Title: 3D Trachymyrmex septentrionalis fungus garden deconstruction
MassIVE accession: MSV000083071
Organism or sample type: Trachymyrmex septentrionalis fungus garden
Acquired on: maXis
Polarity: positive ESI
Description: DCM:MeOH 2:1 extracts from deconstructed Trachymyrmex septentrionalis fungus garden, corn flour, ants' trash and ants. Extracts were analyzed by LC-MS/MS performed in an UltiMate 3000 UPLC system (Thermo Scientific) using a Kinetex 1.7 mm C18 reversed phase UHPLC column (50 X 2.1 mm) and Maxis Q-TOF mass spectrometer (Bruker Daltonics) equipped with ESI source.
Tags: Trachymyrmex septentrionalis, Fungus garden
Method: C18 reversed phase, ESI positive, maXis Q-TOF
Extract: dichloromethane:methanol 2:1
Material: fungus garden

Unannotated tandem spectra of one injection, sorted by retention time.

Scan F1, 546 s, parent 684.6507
252.269 13
264.269 48
265.253 20
266.257 4
270.281 8
282.278 100
283.283 21
296.186 3
300.288 40
301.294 11
318.300 5
384.384 7
648.628 10
649.623 6
666.637 36
667.639 16
668.645 4

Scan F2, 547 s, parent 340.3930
320.331 3
338.341 63
340.393 100

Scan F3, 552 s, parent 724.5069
206.191 59
234.222 23
439.206 23
493.249 27
494.250 9
495.266 43
496.268 14
511.260 69
512.265 20
529.274 8
549.310 44
550.311 14
551.326 22
567.326 100
568.326 19
569.331 9
585.334 10
605.376 54
606.380 20
607.386 15
623.386 75
624.387 32
625.388 8
661.434 45
662.441 16
663.453 8
679.451 62
680.455 19

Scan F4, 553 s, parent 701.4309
95.085 4
111.120 3
125.135 2
133.101 3
135.113 4
184.074 4
230.141 3
263.235 4
277.221 3
317.195 3
338.341 3
339.304 3
355.060 4
368.346 3
406.254 2
421.216 2
459.268 3
463.312 3
589.393 3
600.501 2
601.484 2
601.525 4
603.540 3
659.400 3
697.524 6
698.519 7
699.405 6
701.434 100

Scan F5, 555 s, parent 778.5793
184.074 14
219.175 2
348.283 1
496.328 1
497.330 1
778.580 100

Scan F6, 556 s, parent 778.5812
179.104 1
184.074 2
219.176 1
496.325 1
616.535 1
778.580 100

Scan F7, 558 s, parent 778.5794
111.083 1
132.100 1
135.116 1
149.098 1
170.144 1
179.106 1
184.075 10
200.109 1
221.185 1
269.222 1
299.059 1
308.149 2
316.130 1
348.292 1
351.224 1
355.066 1
483.344 1
496.318 2
497.320 1
617.580 1
706.632 1
707.629 2
708.634 2
737.549 2
775.509 1
775.600 1
775.874 1
778.580 100

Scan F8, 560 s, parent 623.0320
204.972 4
269.939 6
287.948 6
289.944 7
290.926 4
300.288 4
331.951 11
333.947 4
351.960 10
353.958 5
373.961 4
391.976 4
393.969 24
395.966 4
413.976 15
415.970 15
455.985 22
457.982 8
475.994 23
477.987 39
478.983 6
540.005 95
541.009 13
558.014 32
559.020 5
620.705 30
623.031 100

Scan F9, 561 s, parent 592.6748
282.311 1
284.334 2
309.325 3
310.310 22
311.316 4
327.335 6
328.334 1
340.392 2
356.389 1
589.425 1
590.655 8
592.672 100

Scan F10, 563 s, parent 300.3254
156.176 5
198.221 9
212.230 5
240.262 5
254.283 100
255.290 18
256.294 4
282.314 7
298.315 5
298.348 14
300.324 25

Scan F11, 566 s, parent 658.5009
135.114 3
137.136 2
153.095 2
165.168 1
196.168 2
197.176 4
282.289 2
317.196 1
322.126 2
325.215 2
339.193 2
370.234 2
377.190 2
388.243 3
416.248 2
432.235 7
433.231 4
434.252 11
435.249 2
544.358 9
545.355 4
546.375 33
547.384 11
548.392 2
619.485 1
655.488 3
656.486 22
658.501 100

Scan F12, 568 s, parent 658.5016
141.093 1
168.106 1
197.176 2
225.073 2
239.089 1
304.104 1
322.120 2
343.223 2
416.243 2
434.252 11
435.250 1
546.321 2
546.377 35
547.376 13
548.398 2
600.451 1
655.509 1
656.486 5
658.502 100

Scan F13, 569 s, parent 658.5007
119.096 3
121.105 3
147.099 3
153.087 2
185.136 3
191.176 3
207.068 6
222.081 3
225.076 3
227.098 3
236.131 3
249.176 3
339.305 3
343.218 3
389.222 3
416.233 4
432.229 6
434.252 9
493.271 3
544.362 3
546.375 42
547.379 18
601.438 3
625.483 6
655.484 3
656.493 14
656.603 5
658.503 100

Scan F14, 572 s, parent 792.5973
125.001 3
135.118 6
153.134 3
169.194 3
184.073 90
185.077 19
188.091 3
203.188 3
261.197 3
412.362 4
605.569 3
610.517 3
735.530 3
748.370 3
788.623 3
789.511 4
789.631 3
790.589 3
792.593 100

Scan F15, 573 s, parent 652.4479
383.141 8
439.203 31
440.205 8
495.266 100
496.268 29
497.273 4
551.327 57
552.333 18
553.332 4
607.391 26
608.393 11
649.739 4

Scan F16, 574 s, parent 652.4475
383.142 10
439.202 32
440.210 10
495.265 100
496.268 27
497.267 5
551.329 43
552.334 17
607.392 18
608.396 10
648.735 3
649.739 9
650.739 3

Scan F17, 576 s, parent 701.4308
119.054 1
123.076 1
125.092 1
147.120 1
163.143 1
179.104 1
181.197 1
184.076 1
223.067 1
274.169 1
289.171 1
299.062 1
300.290 1
319.266 1
339.293 1
357.069 1
401.220 1
405.330 1
551.323 1
568.335 1
578.533 1
601.521 1
603.545 1
645.354 1
647.370 1
699.403 1
699.610 1
701.430 100

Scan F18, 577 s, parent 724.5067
109.104 3
119.092 3
264.268 4
282.278 8
300.293 5
309.130 4
310.314 6
399.140 4
455.199 16
456.202 6
511.261 77
512.265 26
513.271 5
567.264 5
567.323 100
568.327 42
569.318 7
604.543 5
623.383 87
624.387 54
625.387 8
626.397 3
679.448 64
680.450 35
681.458 10
685.430 7
686.459 3
710.664 4

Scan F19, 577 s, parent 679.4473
108.058 5
149.096 5
217.084 6
219.178 7
220.162 4
226.080 5
242.120 5
325.246 4
343.081 5
347.241 5
356.379 7
399.138 12
435.299 5
455.201 39
456.196 5
511.261 100
512.266 21
513.268 6
567.320 45
568.327 23
623.383 25
624.401 12
625.385 6
676.513 6
676.717 5
677.389 7
677.504 5
677.781 7

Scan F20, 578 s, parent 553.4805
96.092 2
109.100 2
147.117 2
171.119 1
223.063 2
253.252 1
267.270 4
268.266 2
268.306 1
282.284 2
282.315 2
296.333 9
297.341 1
299.306 1
300.322 2
385.287 3
432.444 1
508.550 2
509.547 1
511.393 2
534.584 2
535.613 2
550.541 2
550.589 15
550.624 10
551.551 4
551.597 22
553.481 100

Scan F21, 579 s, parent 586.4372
306.125 4
362.187 17
363.190 4
418.250 52
419.252 14
474.312 100
475.315 33
476.321 4
530.373 32
531.378 13
586.438 10

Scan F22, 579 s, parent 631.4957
362.188 4
418.250 23
419.251 6
474.312 100
475.315 36
476.319 5
530.375 73
531.378 27
532.382 5
586.438 39
587.441 18
588.440 4

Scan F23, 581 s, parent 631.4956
362.187 5
418.250 23
419.253 6
474.312 100
475.315 30
476.317 4
530.375 70
531.379 24
532.380 3
586.438 35
587.441 15
588.443 3

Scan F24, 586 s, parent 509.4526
200.199 1
254.248 1
256.301 2
282.280 1
284.329 2
338.372 1
340.394 1
341.268 2
342.272 1
356.392 3
507.358 1
507.574 1
509.452 100

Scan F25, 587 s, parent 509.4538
175.113 1
256.265 1
256.299 2
282.278 1
282.317 1
284.332 2
300.328 1
338.370 1
341.263 2
356.386 3
357.399 1
490.547 1
507.323 1
507.569 1
509.453 100

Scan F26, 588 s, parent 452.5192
110.072 2
121.068 2
131.091 2
135.115 2
149.027 2
151.152 3
161.134 2
176.148 2
200.238 4
214.166 2
230.168 3
249.107 2
264.814 2
282.315 5
284.335 2
288.829 2
296.297 2
298.306 2
300.251 2
300.321 49
301.328 7
328.357 2
338.379 3
340.393 2
356.386 4
437.415 2
450.239 2
452.518 100

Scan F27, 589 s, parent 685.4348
101.073 2
198.132 1
239.052 2
265.258 2
281.905 2
282.276 3
283.282 1
300.289 3
361.241 3
365.213 1
367.144 2
417.320 1
423.204 5
441.210 3
465.234 2
497.277 25
498.286 5
499.283 1
529.354 1
573.311 8
577.367 5
612.588 1
629.372 16
630.375 10
631.378 2
682.605 1
683.618 2
685.434 100

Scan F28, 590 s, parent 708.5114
147.119 5
251.045 4
300.325 14
307.110 8
363.170 36
364.179 12
377.322 18
378.318 7
383.144 10
419.231 22
420.232 7
439.154 5
439.203 63
440.207 16
475.294 7
476.290 4
495.264 100
496.269 24
497.262 10
551.328 98
552.331 30
553.336 13
607.390 58
608.393 26
609.398 8
663.456 14
664.459 10
705.521 4

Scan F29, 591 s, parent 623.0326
247.934 5
267.947 7
269.940 6
282.281 6
289.946 6
300.289 6
300.325 8
329.957 8
331.956 12
333.947 8
349.966 5
351.958 8
353.953 5
373.958 7
393.969 22
411.980 5
413.974 16
415.969 16
455.982 24
457.985 9
475.992 15
477.989 43
478.982 11
540.006 100
541.008 11
558.017 35
620.705 46
623.030 83

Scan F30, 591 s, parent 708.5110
159.118 3
300.285 3
300.323 6
363.171 7
377.319 13
378.322 4
383.138 16
419.233 4
433.296 6
439.204 43
440.205 12
441.204 5
475.311 3
495.263 91
496.271 27
497.266 5
551.328 100
552.334 27
553.332 5
607.391 57
608.396 19
663.451 6
664.448 6
706.521 3

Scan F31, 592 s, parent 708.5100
300.321 4
301.327 4
377.310 9
378.325 4
383.138 12
407.290 3
433.301 3
439.201 53
440.208 21
495.265 81
496.268 20
497.282 4
551.328 100
552.328 29
553.327 5
607.393 53
608.388 25
609.404 6
663.459 13
664.462 6

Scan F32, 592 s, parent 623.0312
269.936 7
282.283 4
287.943 4
288.933 4
289.947 5
300.294 13
300.326 11
331.954 11
333.948 6
351.959 9
353.957 6
373.964 5
393.971 22
395.968 8
413.977 13
415.968 11
455.984 19
457.976 7
475.998 20
477.991 33
478.996 6
540.006 100
541.009 15
558.019 30
602.022 5
620.705 75
621.501 4
623.032 96

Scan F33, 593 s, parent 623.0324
267.939 5
269.938 5
282.278 6
289.947 7
290.929 5
292.920 6
300.289 8
300.321 10
329.963 5
331.953 20
333.954 7
351.962 7
393.972 22
395.962 7
413.978 11
415.977 12
416.961 5
455.994 23
457.993 8
475.994 25
477.988 39
478.985 10
540.008 100
541.013 12
558.019 28
620.708 48
621.502 5
623.034 100

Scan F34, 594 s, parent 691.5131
120.969 6
123.121 4
175.137 3
176.153 4
218.115 3
223.059 3
230.100 4
233.158 3
263.233 6
279.214 3
287.247 3
368.360 3
465.245 4
467.264 4
575.466 6
575.510 20
576.503 4
577.372 18
578.377 6
579.387 21
580.389 7
581.388 3
597.474 14
597.517 5
670.524 4
688.458 4
689.491 40
691.512 100

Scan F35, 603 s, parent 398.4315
97.102 5
142.164 10
147.121 8
148.120 6
152.094 6
161.131 15
176.157 6
215.181 13
221.221 6
235.238 7
255.202 5
259.234 6
272.288 5
282.304 19
300.326 72
301.334 15
309.132 7
310.349 33
311.289 7
328.349 22
338.378 100
339.381 28
342.374 6
380.312 6
380.423 6
395.422 5
396.405 9
396.456 21

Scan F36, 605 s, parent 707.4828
190.124 28
245.122 19
276.158 17
286.145 48
300.329 24
304.153 41
305.160 15
322.165 63
323.171 17
350.160 39
351.156 16
434.289 28
462.292 36
480.275 12
481.246 21
493.248 14
495.263 34
537.317 36
538.318 14
549.322 19
551.325 16
552.327 12
593.378 12
607.398 13
639.504 100
640.493 40
704.537 20
704.578 13

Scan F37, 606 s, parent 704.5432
176.101 10
188.107 12
190.124 51
191.126 12
227.108 9
245.118 37
263.125 16
276.155 20
286.144 100
287.154 13
304.156 85
305.155 14
322.168 91
323.168 15
350.162 98
351.161 17
388.287 10
434.288 53
435.303 15
462.291 52
463.304 15
480.300 12
495.273 11
546.420 10
574.416 17
607.392 14
639.527 10
704.534 40

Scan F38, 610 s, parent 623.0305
125.995 7
209.969 5
269.935 11
282.278 9
289.944 6
300.317 20
301.325 7
329.952 5
331.950 13
351.960 19
354.939 8
373.971 8
393.970 28
395.965 7
411.993 6
413.981 19
415.969 26
455.985 27
475.999 15
477.988 43
478.982 6
540.003 100
541.004 16
558.019 39
558.999 5
620.614 8
620.710 70
623.034 89

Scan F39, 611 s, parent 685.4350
683.453 1
685.442 100

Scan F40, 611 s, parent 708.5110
439.197 16
440.200 5
495.262 90
496.265 24
497.265 5
551.323 100
552.326 37
553.332 7
607.386 77
608.389 33
609.397 6
663.452 52
664.454 24
665.456 5

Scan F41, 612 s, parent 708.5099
439.203 18
440.203 4
495.264 100
496.267 28
497.272 6
551.326 100
552.329 38
553.334 7
607.388 76
608.392 30
609.394 8
663.451 37
664.453 19
665.461 5

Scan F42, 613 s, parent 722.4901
439.202 12
440.206 4
495.264 66
496.269 19
497.272 4
551.327 57
552.329 18
553.335 5
607.390 39
608.391 15
609.399 3
663.452 18
664.453 9
685.433 100
686.433 5

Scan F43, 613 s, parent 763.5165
98.074 6
100.117 6
101.073 58
102.130 100
103.136 13
184.078 6
552.320 4
553.227 4
600.516 6
664.325 5
665.320 3

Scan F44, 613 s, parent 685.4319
685.428 100

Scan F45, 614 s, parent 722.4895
439.203 12
495.266 63
496.266 17
551.329 49
552.328 19
553.327 4
607.390 39
608.401 12
609.396 4
663.455 18
664.448 8
685.433 100
686.432 4

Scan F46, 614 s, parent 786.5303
122.096 4
123.098 10
124.089 100
125.087 8
184.076 10
439.211 9
495.264 29
496.269 7
497.286 3
551.332 33
552.332 15
607.392 27
608.394 9
609.406 4
663.461 15
664.461 10

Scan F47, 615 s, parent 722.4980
439.202 16
440.207 4
495.264 60
496.263 15
551.324 52
552.327 18
607.390 36
608.386 19
663.450 17
664.451 8
665.453 4
685.429 100
686.436 5

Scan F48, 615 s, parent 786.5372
122.099 3
123.091 13
124.088 100
125.085 17
184.075 6
439.210 4
495.266 20
496.269 12
551.328 35
552.337 13
607.392 29
608.396 11
663.452 15
664.459 7

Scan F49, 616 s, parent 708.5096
439.202 17
440.206 4
495.266 92
496.269 25
497.272 5
551.328 100
552.331 36
553.333 6
607.390 88
608.393 35
609.397 8
663.453 54
664.457 23
665.459 5

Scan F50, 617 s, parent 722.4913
439.203 5
495.265 27
496.268 8
551.328 29
552.330 10
607.391 21
608.393 8
663.452 9
664.454 4
685.434 100
686.439 5

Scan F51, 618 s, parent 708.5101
439.202 21
440.206 5
495.265 100
496.269 29
497.270 6
551.328 96
552.330 33
553.335 6
607.392 70
608.393 27
609.396 6
663.455 37
664.459 16
665.461 4
